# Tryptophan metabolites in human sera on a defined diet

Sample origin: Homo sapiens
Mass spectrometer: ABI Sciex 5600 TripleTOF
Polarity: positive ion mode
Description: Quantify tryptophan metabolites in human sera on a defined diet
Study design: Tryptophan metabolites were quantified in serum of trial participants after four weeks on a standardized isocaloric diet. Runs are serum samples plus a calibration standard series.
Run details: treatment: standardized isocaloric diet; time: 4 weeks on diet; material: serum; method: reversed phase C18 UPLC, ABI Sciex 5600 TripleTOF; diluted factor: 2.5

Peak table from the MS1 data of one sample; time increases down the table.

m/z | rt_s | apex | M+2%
156.091 | 67 | 1.6e3 | -
130.097 | 67 | 1.5e3 | -
241.180 | 67 | 1.1e3 | -
96.968 | 67 | 7.4e2 | -
68.016 | 67 | 7.3e2 | -
158.976 | 67 | 6.5e2 | -
79.027 | 69 | 2.6e4 | -
185.049 | 69 | 3.9e3 | -
142.037 | 69 | 2.9e3 | -
170.054 | 69 | 2.8e3 | -
61.014 | 69 | 1.0e3 | -
137.058 | 71 | 6.5e3 | -
64.002 | 71 | 3.8e3 | -
136.088 | 74 | 6.0e3 | -
123.055 | 74 | 2.0e3 | -
147.058 | 74 | 1.7e3 | -
326.161 | 74 | 6.7e2 | -
132.114 | 76 | 9.5e3 | -
206.008 | 76 | 1.2e3 | -
291.101 | 76 | 8.5e2 | -
215.038 | 81 | 1.1e3 | -
130.061 | 92 | 1.2e3 | -
294.187 | 104 | 1.7e3 | -
276.174 | 104 | 1.3e3 | 14
153.080 | 106 | 1.9e3 | -
86.066 | 106 | 1.5e3 | -
129.080 | 108 | 1.1e3 | -
352.353 | 108 | 7.9e2 | -
232.179 | 120 | 3.6e3 | -
192.084 | 127 | 6.8e2 | -
130.978 | 129 | 1.5e3 | -
352.350 | 129 | 1.3e3 | -
186.077 | 129 | 9.8e2 | -
225.282 | 129 | 7.6e2 | -
353.360 | 129 | 7.4e2 | -
209.113 | 129 | 7.1e2 | -
262.042 | 131 | 7.2e2 | -
120.091 | 136 | 5.7e4 | 1
166.102 | 136 | 5.0e4 | 1
103.062 | 136 | 5.6e3 | -
149.073 | 136 | 2.7e3 | -
131.061 | 136 | 2.5e3 | -
107.058 | 136 | 1.4e3 | -
119.718 | 136 | 6.5e2 | -
310.162 | 161 | 1.2e3 | -
100.084 | 163 | 1.3e3 | -
332.072 | 180 | 9.2e2 | -
188.088 | 182 | 9.9e4 | -
189.092 | 182 | 4.4e4 | -
227.102 | 182 | 9.2e2 | -
137.073 | 193 | 6.6e2 | -
246.196 | 196 | 4.4e3 | -
367.191 | 196 | 2.3e3 | -
68.016 | 200 | 9.2e2 | -
158.133 | 205 | 7.2e2 | -
352.352 | 207 | 5.9e3 | -
130.978 | 207 | 1.8e3 | -
79.027 | 207 | 1.0e3 | -
89.946 | 207 | 7.8e2 | -
391.330 | 207 | 7.8e2 | -
118.096 | 207 | 7.4e2 | -
212.996 | 207 | 6.5e2 | -
114.101 | 228 | 4.0e3 | -
213.135 | 230 | 1.1e3 | -
239.113 | 230 | 9.0e2 | -
231.145 | 235 | 8.4e2 | -
247.169 | 237 | 6.7e3 | -
188.089 | 237 | 2.4e3 | -
352.351 | 239 | 1.6e3 | -
114.101 | 239 | 9.3e2 | -
151.089 | 246 | 4.4e3 | -
123.091 | 246 | 4.2e3 | -
95.093 | 246 | 1.1e3 | -
170.106 | 246 | 9.8e2 | -
141.104 | 246 | 7.6e2 | -
173.098 | 249 | 1.4e3 | -
156.116 | 260 | 2.4e3 | -
128.118 | 260 | 8.9e2 | -
96.968 | 262 | 2.0e3 | -
160.149 | 265 | 8.7e2 | -
182.133 | 272 | 1.5e3 | -
352.350 | 272 | 1.2e3 | 9
142.136 | 272 | 1.1e3 | -
180.118 | 272 | 1.0e3 | -
158.132 | 274 | 1.1e3 | -
95.093 | 274 | 9.1e2 | -
141.103 | 276 | 1.0e3 | -
211.116 | 281 | 1.2e3 | -
153.105 | 281 | 7.8e2 | -
253.132 | 281 | 7.4e2 | -
171.118 | 281 | 6.7e2 | -
279.200 | 283 | 5.6e3 | -
105.042 | 288 | 3.6e3 | -
217.128 | 288 | 3.4e3 | -
257.125 | 288 | 2.3e3 | -
169.101 | 299 | 7.1e2 | -
195.100 | 311 | 5.8e3 | -
196.104 | 311 | 1.4e3 | -
194.094 | 311 | 6.5e2 | -
227.113 | 315 | 3.6e3 | -
187.115 | 315 | 3.3e3 | -
352.352 | 315 | 8.5e2 | -
145.943 | 320 | 9.2e2 | -
215.148 | 320 | 7.5e2 | -
209.100 | 324 | 3.6e3 | -
231.147 | 324 | 1.5e3 | -
123.091 | 324 | 1.4e3 | -
258.046 | 324 | 8.9e2 | -
141.104 | 324 | 7.9e2 | -
151.089 | 324 | 7.2e2 | -
213.055 | 329 | 1.9e3 | -
397.113 | 329 | 7.7e2 | -
170.134 | 334 | 1.8e4 | -
227.152 | 334 | 1.1e4 | -
210.132 | 334 | 9.8e3 | -
285.162 | 334 | 8.1e3 | -
152.121 | 334 | 3.7e3 | -
142.136 | 334 | 3.6e3 | -
245.165 | 334 | 3.2e3 | -
153.105 | 334 | 2.5e3 | -
169.102 | 334 | 1.5e3 | -
188.147 | 336 | 2.3e3 | -
135.092 | 336 | 1.8e3 | -
125.107 | 336 | 1.7e3 | -
107.094 | 336 | 9.6e2 | -
289.192 | 336 | 8.0e2 | -
227.152 | 343 | 3.2e3 | -
271.144 | 345 | 1.2e3 | -
231.148 | 345 | 8.2e2 | -
213.054 | 352 | 1.2e5 | 9
235.040 | 352 | 2.8e4 | -
132.056 | 352 | 1.7e4 | -
149.085 | 352 | 6.3e3 | -
311.985 | 352 | 3.8e3 | -
283.986 | 352 | 3.6e3 | -
150.069 | 352 | 3.3e3 | -
241.131 | 352 | 1.3e3 | -
197.098 | 359 | 6.8e2 | -
194.134 | 364 | 1.8e4 | -
172.150 | 364 | 1.7e4 | -
155.121 | 364 | 1.3e4 | -
109.110 | 364 | 6.7e3 | -
212.147 | 364 | 3.6e3 | -
156.124 | 364 | 3.0e3 | -
158.976 | 364 | 2.1e3 | -
137.108 | 364 | 1.6e3 | -
110.113 | 364 | 1.6e3 | -
112.965 | 364 | 1.4e3 | -
119.096 | 364 | 1.1e3 | -
186.077 | 364 | 1.0e3 | -
256.112 | 364 | 9.7e2 | -
127.123 | 364 | 6.6e2 | -
67.058 | 366 | 7.9e2 | -
201.132 | 370 | 1.4e4 | -
241.129 | 370 | 1.1e4 | -
186.239 | 370 | 1.1e3 | -
286.232 | 377 | 4.3e3 | -
197.137 | 387 | 3.5e3 | -
255.148 | 387 | 2.7e3 | -
285.162 | 387 | 9.4e2 | -
299.178 | 391 | 7.3e2 | -
241.130 | 393 | 6.8e3 | -
201.132 | 393 | 2.8e3 | -
117.945 | 396 | 1.1e3 | -
303.207 | 396 | 1.0e3 | -
98.969 | 396 | 6.8e2 | -
239.116 | 403 | 4.1e3 | -
153.038 | 405 | 1.3e3 | -
173.097 | 405 | 9.4e2 | -
175.051 | 405 | 9.2e2 | -
241.168 | 405 | 7.1e2 | -
223.117 | 407 | 1.2e3 | -
180.113 | 430 | 2.3e3 | -
301.151 | 435 | 1.7e3 | -
341.148 | 435 | 8.7e2 | -
132.055 | 435 | 8.5e2 | -
185.133 | 439 | 1.0e3 | -
271.183 | 442 | 1.7e3 | -
253.170 | 442 | 8.0e2 | -
195.119 | 444 | 2.1e3 | -
311.181 | 444 | 1.4e3 | -
284.085 | 444 | 1.1e3 | -
233.101 | 444 | 1.0e3 | -
109.110 | 444 | 7.9e2 | -
215.150 | 446 | 1.4e4 | -
171.118 | 446 | 9.3e3 | -
211.116 | 446 | 8.3e3 | -
125.107 | 446 | 7.6e3 | -
273.199 | 446 | 3.3e3 | -
97.109 | 446 | 2.8e3 | -
169.102 | 446 | 2.2e3 | -
157.100 | 446 | 1.1e3 | -
153.106 | 446 | 1.1e3 | -
107.094 | 446 | 1.0e3 | -
135.092 | 446 | 8.2e2 | -
143.120 | 446 | 7.9e2 | -
83.092 | 446 | 7.4e2 | -
255.147 | 451 | 1.8e4 | -
233.162 | 451 | 3.7e3 | -
129.066 | 451 | 2.7e3 | -
327.112 | 451 | 1.6e3 | -
101.067 | 451 | 1.3e3 | -
197.137 | 451 | 1.2e3 | -
111.053 | 451 | 1.1e3 | -
310.235 | 453 | 4.4e3 | -
208.152 | 456 | 4.6e3 | -
286.081 | 456 | 1.3e3 | -
186.167 | 458 | 4.9e3 | -
301.151 | 458 | 4.9e3 | -
169.138 | 458 | 2.9e3 | -
300.178 | 458 | 1.1e3 | -
273.198 | 460 | 2.5e4 | -
313.196 | 460 | 2.0e4 | -
255.186 | 460 | 1.5e4 | -
344.129 | 460 | 4.3e3 | -
169.102 | 460 | 2.0e3 | -
123.091 | 460 | 9.9e2 | -
211.154 | 460 | 8.7e2 | -
109.110 | 462 | 7.3e2 | -
117.945 | 465 | 6.7e2 | -
299.178 | 469 | 1.8e3 | -
341.281 | 472 | 7.3e3 | -
186.076 | 472 | 7.8e2 | -
170.134 | 472 | 6.9e2 | -
145.943 | 472 | 6.6e2 | -
139.124 | 474 | 1.4e3 | -
311.180 | 474 | 7.5e2 | -
312.249 | 476 | 1.0e3 | -
333.181 | 479 | 4.8e3 | -
195.118 | 483 | 1.1e3 | -
109.110 | 483 | 6.8e2 | -
198.169 | 490 | 5.5e3 | -
139.124 | 501 | 3.8e3 | -
157.137 | 501 | 9.4e2 | -
121.111 | 501 | 7.0e2 | -
278.204 | 504 | 1.6e3 | -
249.136 | 504 | 7.2e2 | -
333.182 | 506 | 1.2e4 | -
325.285 | 506 | 2.4e3 | -
229.165 | 520 | 1.5e5 | -
269.163 | 520 | 1.3e5 | -
230.169 | 520 | 5.5e4 | -
247.179 | 520 | 1.6e4 | -
171.117 | 520 | 1.5e4 | -
125.106 | 520 | 6.6e3 | -
300.098 | 520 | 6.3e3 | -
211.154 | 520 | 2.7e3 | -
97.108 | 520 | 1.8e3 | -
153.105 | 520 | 9.7e2 | -
234.170 | 522 | 1.8e3 | -
212.186 | 522 | 1.3e3 | -
127.122 | 524 | 1.2e3 | -
195.118 | 524 | 6.8e2 | -
273.198 | 524 | 6.7e2 | -
285.136 | 527 | 2.7e3 | -
185.135 | 527 | 1.7e3 | -
225.133 | 527 | 1.3e3 | -
139.124 | 527 | 1.0e3 | -
229.166 | 529 | 1.2e5 | -
269.164 | 529 | 9.9e4 | -
171.118 | 529 | 9.1e3 | -
300.098 | 529 | 7.8e3 | -
247.180 | 529 | 7.4e3 | -
125.107 | 529 | 4.7e3 | -
291.150 | 529 | 1.7e3 | -
303.106 | 529 | 1.5e3 | -
97.109 | 529 | 1.4e3 | -
341.129 | 529 | 9.3e2 | -
153.104 | 529 | 7.2e2 | -
464.245 | 531 | 1.1e3 | -
292.220 | 534 | 2.8e3 | -
314.267 | 536 | 6.2e3 | -
315.270 | 536 | 2.4e3 | -
200.184 | 543 | 1.1e4 | -
139.124 | 543 | 6.9e2 | -
222.169 | 545 | 1.1e4 | -
183.156 | 545 | 5.1e3 | -
165.143 | 545 | 1.7e3 | -
240.182 | 545 | 1.4e3 | -
147.130 | 545 | 1.2e3 | -
253.168 | 545 | 8.4e2 | -
341.232 | 552 | 1.0e3 | -
119.095 | 552 | 9.8e2 | -
96.968 | 559 | 1.7e3 | -
130.978 | 559 | 1.1e3 | -
112.965 | 559 | 1.1e3 | -
115.974 | 559 | 7.4e2 | -
227.153 | 559 | 6.8e2 | -
352.351 | 559 | 6.6e2 | -
212.186 | 561 | 3.2e4 | -
252.183 | 561 | 1.5e4 | -
295.183 | 561 | 2.6e3 | -
273.198 | 561 | 9.7e2 | -
223.117 | 566 | 5.7e3 | -
201.132 | 566 | 1.6e3 | -
117.945 | 568 | 7.2e2 | -
270.235 | 568 | 6.9e2 | -
292.220 | 573 | 1.5e3 | -
369.316 | 573 | 1.1e3 | -
352.284 | 573 | 6.8e2 | -
54.012 | 575 | 1.8e4 | -
238.203 | 575 | 3.6e3 | -
216.218 | 575 | 3.4e3 | -
341.231 | 575 | 1.1e3 | -
283.182 | 580 | 2.9e4 | -
243.184 | 580 | 2.0e4 | -
261.197 | 580 | 9.8e3 | -
157.100 | 580 | 2.9e3 | -
225.171 | 580 | 1.1e3 | -
327.214 | 584 | 1.8e4 | -
328.284 | 584 | 4.4e3 | -
288.220 | 584 | 2.3e3 | -
350.292 | 584 | 1.6e3 | -
315.168 | 584 | 1.4e3 | -
229.167 | 584 | 1.3e3 | -
358.148 | 584 | 8.8e2 | -
325.286 | 587 | 1.9e3 | -
316.283 | 589 | 1.6e4 | -
243.184 | 593 | 9.2e3 | -
283.182 | 593 | 7.5e3 | -
328.218 | 593 | 1.7e3 | -
314.117 | 593 | 1.4e3 | -
261.197 | 593 | 8.5e2 | -
226.203 | 598 | 8.8e2 | -
225.132 | 600 | 4.9e3 | -
185.135 | 600 | 4.2e3 | -
158.976 | 600 | 1.4e3 | -
125.106 | 600 | 1.4e3 | -
315.167 | 600 | 1.1e3 | -
153.141 | 603 | 1.7e3 | -
135.129 | 603 | 1.1e3 | -
353.320 | 607 | 6.6e2 | -
327.214 | 619 | 1.7e3 | -
295.183 | 619 | 9.8e2 | -
122.107 | 619 | 7.1e2 | -
315.168 | 621 | 2.1e3 | -
330.300 | 623 | 1.2e3 | -
215.149 | 623 | 9.9e2 | -
214.202 | 626 | 2.9e4 | 2
236.186 | 626 | 2.5e4 | 2
277.070 | 626 | 2.1e4 | -
197.173 | 626 | 8.5e3 | -
179.160 | 626 | 3.9e3 | -
254.199 | 626 | 2.4e3 | -
161.147 | 626 | 2.3e3 | -
383.335 | 626 | 1.3e3 | -
213.168 | 626 | 1.0e3 | -
95.093 | 626 | 7.0e2 | -
151.088 | 628 | 7.9e2 | -
265.171 | 628 | 7.7e2 | -
247.158 | 628 | 7.3e2 | -
226.203 | 630 | 1.7e4 | -
266.200 | 630 | 9.3e3 | -
244.216 | 630 | 6.4e3 | -
355.249 | 635 | 2.9e3 | -
297.239 | 635 | 6.8e2 | -
124.975 | 637 | 8.2e2 | -
275.069 | 637 | 7.0e2 | -
335.259 | 637 | 6.7e2 | -
321.202 | 639 | 6.6e2 | -
341.229 | 642 | 2.2e3 | -
352.285 | 642 | 9.7e2 | -
186.076 | 642 | 8.5e2 | -
301.231 | 642 | 8.1e2 | -
339.301 | 642 | 7.2e2 | -
343.305 | 642 | 7.1e2 | -
350.269 | 642 | 6.9e2 | -
387.246 | 644 | 3.3e3 | -
428.246 | 644 | 1.4e3 | -
297.198 | 649 | 1.2e5 | -
257.201 | 649 | 1.2e5 | -
275.214 | 649 | 1.0e5 | -
258.205 | 649 | 6.4e4 | -
298.203 | 649 | 5.0e4 | -
171.117 | 649 | 2.7e4 | -
125.106 | 649 | 7.3e3 | -
239.188 | 649 | 6.8e3 | -
320.277 | 649 | 3.3e3 | -
221.176 | 649 | 1.8e3 | -
153.105 | 649 | 6.6e2 | -
328.132 | 651 | 5.0e3 | -
319.184 | 651 | 1.5e3 | -
331.141 | 651 | 1.1e3 | -
353.232 | 651 | 7.5e2 | -
181.104 | 656 | 4.6e3 | -
223.120 | 656 | 4.0e3 | -
315.169 | 656 | 1.4e3 | -
407.335 | 660 | 2.3e3 | -
341.231 | 660 | 1.9e3 | -
367.337 | 660 | 1.5e3 | -
215.149 | 660 | 1.0e3 | -
246.178 | 660 | 9.8e2 | -
301.233 | 660 | 7.8e2 | -
397.351 | 660 | 7.6e2 | -
369.230 | 660 | 7.2e2 | -
257.202 | 665 | 1.9e4 | -
297.199 | 665 | 1.7e4 | -
324.214 | 665 | 2.5e3 | -
355.212 | 665 | 1.7e3 | -
328.133 | 665 | 1.4e3 | -
